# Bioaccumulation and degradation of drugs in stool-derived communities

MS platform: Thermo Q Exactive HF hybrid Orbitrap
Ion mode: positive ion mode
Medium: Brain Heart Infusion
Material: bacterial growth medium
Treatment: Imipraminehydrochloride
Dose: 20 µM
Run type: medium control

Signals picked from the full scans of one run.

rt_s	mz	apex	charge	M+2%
64	441.271	8.4e5	-	-
64	103.131	7.7e5	-	-
64	151.081	4.9e5	-	-
64	185.071	3.6e5	-	-
64	322.049	3.9e6	1	10
64	331.206	1.9e6	-	-
64	363.075	8.5e5	-	-
64	473.261	6.4e5	-	-
64	268.073	6.3e5	-	-
64	283.129	5.6e5	-	-
64	158.129	5.5e5	-	-
64	240.134	5.3e5	-	-
64	196.097	3.2e5	-	-
65	138.091	9.6e5	-	-
65	541.105	8.3e5	1	-
65	84.045	7.5e5	-	-
65	232.083	6.3e5	-	-
65	198.124	4.0e6	1	-
65	163.123	3.4e6	1	-
65	261.091	3.4e6	1	-
65	229.064	8.1e5	-	-
65	364.185	5.0e5	-	-
65	472.186	4.3e5	-	-
65	648.327	3.7e5	-	-
65	487.186	3.3e5	-	-
65	455.215	3.3e5	-	-
66	229.133	2.9e6	-	-
66	60.045	2.7e6	-	-
66	186.124	2.0e6	-	-
66	356.036	7.2e5	-	-
66	214.108	5.6e5	-	-
66	102.055	4.5e5	-	-
66	355.186	3.3e5	-	-
66	528.122	3.3e5	-	-
66	229.118	4.6e6	1	-
66	86.097	4.1e6	-	-
66	438.199	2.0e6	1	-
66	492.118	7.8e5	1	-
66	460.181	7.3e5	-	-
66	526.106	6.8e5	-	-
66	509.134	6.6e5	-	-
66	258.134	6.2e5	-	-
66	279.083	4.6e5	-	-
66	269.093	3.6e5	-	-
67	234.085	3.1e6	1	-
67	116.107	7.7e5	-	-
67	105.066	7.3e5	-	-
68	158.081	4.4e6	1	-
68	152.071	1.4e6	-	-
68	176.092	1.3e6	-	-
68	193.059	1.0e6	-	-
68	494.134	6.6e5	-	-
68	243.149	5.1e5	-	-
68	190.098	4.3e5	-	-
68	153.066	2.1e6	1	-
68	324.064	1.2e6	-	-
68	198.087	6.5e5	-	-
68	136.043	6.4e5	-	-
68	72.045	4.9e5	-	-
68	198.075	3.7e5	-	-
68	166.098	3.3e6	1	-
68	247.111	2.8e6	1	8
68	271.177	7.4e5	-	-
68	181.080	6.9e5	-	-
68	404.154	4.5e5	-	-
68	445.181	3.5e5	-	-
68	216.122	3.2e5	-	-
69	253.118	8.1e5	-	-
69	275.160	5.2e5	-	-
69	248.101	2.0e6	-	-
69	100.040	1.4e6	-	-
69	423.199	7.7e5	-	-
69	251.176	6.8e5	-	-
69	487.230	4.6e5	-	-
69	456.191	3.6e5	-	-
69	281.107	3.5e5	-	-
70	307.049	1.1e6	-	-
70	213.087	6.3e5	-	-
70	213.100	5.9e5	-	-
70	117.066	4.2e5	-	-
70	268.081	3.8e5	-	-
70	312.028	1.3e6	-	-
70	477.118	9.9e5	1	-
70	129.066	9.9e5	-	-
70	260.106	1.4e6	-	-
71	267.078	3.3e6	-	-
71	215.118	1.8e6	-	-
71	283.052	9.9e5	-	-
71	250.116	8.3e5	-	-
71	233.113	8.3e5	-	-
71	303.149	4.2e5	-	-
71	509.212	4.0e5	-	-
71	95.061	3.9e5	-	-
71	553.298	3.3e5	-	-
71	293.113	2.5e6	1	-
71	61.273	6.3e5	-	-
71	61.274	4.0e5	-	-
72	299.120	6.6e5	-	-
72	227.085	4.2e5	-	-
72	282.120	4.5e6	1	-
72	263.124	1.3e6	-	-
72	156.113	9.8e5	-	-
72	247.100	3.8e5	-	-
72	89.116	3.8e5	-	-
73	206.056	7.0e5	-	-
73	376.059	6.5e5	-	-
73	281.187	4.0e5	-	-
73	156.138	3.8e5	-	-
73	60.045	2.8e6	-	-
73	139.123	1.3e6	-	-
73	214.134	7.9e5	-	-
73	222.087	6.5e5	-	-
73	177.139	6.4e5	-	-
73	182.093	4.1e5	-	-
74	321.192	1.5e6	1	-
74	278.186	4.0e5	-	-
74	273.192	3.6e5	-	-
74	333.202	3.2e5	-	-
74	295.111	6.3e5	-	-
75	211.108	1.9e6	-	-
75	573.243	4.0e5	1	-
75	301.130	4.6e6	1	4
75	298.116	3.8e6	-	-
75	314.090	7.8e5	-	-
75	311.074	7.7e5	1	-
75	229.138	7.6e5	-	-
75	231.080	6.0e5	-	-
75	69.033	5.0e5	-	-
75	69.034	3.5e5	-	-
75	120.081	2.6e6	1	-
75	127.039	1.6e6	-	-
75	235.108	4.0e5	-	-
75	160.097	3.2e5	-	-
76	166.086	4.2e6	-	-
76	242.022	3.7e5	-	-
76	169.058	1.9e6	-	-
76	230.102	1.8e6	-	-
76	311.176	1.7e6	1	-
76	231.134	1.5e6	-	-
76	446.196	1.4e6	1	-
76	239.139	7.9e5	-	-
76	207.124	7.7e5	-	-
76	537.536	4.3e5	-	-
76	338.342	4.3e5	-	-
76	202.107	3.7e5	-	-
76	616.334	3.6e5	1	-
76	210.124	3.6e5	-	-
77	132.066	1.1e6	-	-
77	224.092	6.9e5	-	-
77	323.112	3.9e5	-	-
77	159.077	3.4e5	-	-
77	227.011	5.8e5	-	-
77	338.169	4.6e5	-	-
77	146.081	3.8e5	-	-
78	197.173	2.7e6	-	-
78	195.113	1.3e6	-	-
78	263.106	5.0e5	-	-
78	228.085	3.8e5	-	-
78	233.129	3.5e5	-	-
78	387.260	3.3e5	-	-
78	86.097	4.1e6	-	-
78	241.155	2.5e6	1	-
78	181.134	1.9e6	-	-
78	223.144	1.8e6	-	-
78	316.187	1.5e6	1	-
78	144.066	6.3e5	-	-
78	168.121	6.1e5	-	-
78	140.053	5.0e5	-	-
78	168.048	4.8e5	-	-
78	344.054	4.0e5	-	-
78	363.203	3.5e5	-	-
78	167.064	3.4e5	-	-
78	218.904	3.4e5	-	-
78	156.066	3.4e5	-	-
78	170.154	3.2e5	-	-
79	216.906	3.4e5	-	-
80	159.092	5.3e5	-	-
81	161.092	2.9e6	1	-
81	201.123	1.6e6	-	-
81	180.088	5.3e5	-	-
81	286.176	4.1e5	-	-
81	72.081	2.1e6	-	-
81	201.102	1.9e6	-	-
81	115.087	7.5e5	-	-
81	184.097	5.9e5	-	-
82	197.092	1.1e6	-	-
82	251.103	8.6e5	-	-
82	268.145	3.2e5	-	-
82	190.107	1.6e6	1	12
82	322.049	1.4e6	1	-
82	125.108	7.4e5	-	-
82	143.082	3.8e5	-	-
82	441.107	3.6e5	-	-
82	223.108	3.5e5	-	-
82	249.085	7.7e5	-	-
82	169.134	7.2e5	-	-
83	252.109	4.4e6	1	-
83	136.062	9.2e5	-	-
83	397.245	8.7e5	1	-
83	507.118	7.5e5	1	-
